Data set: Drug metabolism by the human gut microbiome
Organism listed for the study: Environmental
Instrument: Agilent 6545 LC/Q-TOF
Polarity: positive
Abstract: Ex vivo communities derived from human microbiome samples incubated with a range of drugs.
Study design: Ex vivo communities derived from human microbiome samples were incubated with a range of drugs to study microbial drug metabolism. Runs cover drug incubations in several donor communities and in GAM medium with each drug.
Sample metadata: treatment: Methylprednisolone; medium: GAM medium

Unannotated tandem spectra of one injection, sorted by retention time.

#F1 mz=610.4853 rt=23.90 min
strong (>30%): 311.293
medium (5-30%): 385.149 346.122 328.144 275.107 266.113 255.225 250.271 209.054 133.083
weak (<5%): 359.131 192.891 119.993

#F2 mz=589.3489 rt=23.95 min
strong (>30%): 155.031
medium (5-30%): 459.314 304.118 299.260 251.099 237.086 235.074 231.079 229.049 219.077 197.058 183.039 127.041 109.098

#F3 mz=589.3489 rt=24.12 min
strong (>30%): 155.033
medium (5-30%): 434.313 365.100 364.113 253.058 238.095 235.074 224.077 179.078 169.050 127.037 113.025 107.085 101.025

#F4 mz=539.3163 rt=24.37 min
strong (>30%): 465.280 253.117 251.103 239.106 237.092 235.077 233.126 225.092 222.098 210.102 196.106 135.114 115.054
medium (5-30%): 206.108

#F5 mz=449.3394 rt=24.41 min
strong (>30%): 234.106 225.091 222.099 221.092 210.066 209.095 199.073 197.060 193.099 187.073 171.083 157.064 123.116 105.035

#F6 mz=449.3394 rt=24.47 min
strong (>30%): 239.104 225.094 221.093 213.092 211.072 202.076 198.066 197.132 194.068 193.097 187.074 157.062 153.070 141.069

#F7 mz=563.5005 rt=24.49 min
strong (>30%): 281.256 251.104 238.081 163.145 149.126 135.114 135.077 119.096 119.082 111.119 107.084 101.021
medium (5-30%): 245.298 175.141

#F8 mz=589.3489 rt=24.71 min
strong (>30%): 155.033
medium (5-30%): 464.304 435.324 345.146 281.083 263.065 238.096 235.080 223.068 212.079 211.077 173.059 123.116 120.079

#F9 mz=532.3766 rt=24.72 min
strong (>30%): 461.844 284.879 264.115 254.077 237.092 223.074 211.110 197.059 187.227 187.071 177.842 109.100
medium (5-30%): 447.329 250.117

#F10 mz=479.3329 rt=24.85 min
strong (>30%): 479.333
medium (5-30%): 267.076 254.071 253.067 225.084 221.093 171.078 159.040
weak (<5%): 434.880 420.784 289.200 225.031 223.107 196.084

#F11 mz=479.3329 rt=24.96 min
strong (>30%): 479.329
medium (5-30%): 376.703 254.077 240.053 228.063 223.104 223.074 209.092 107.081
weak (<5%): 316.924 267.079 260.855 202.997 152.151
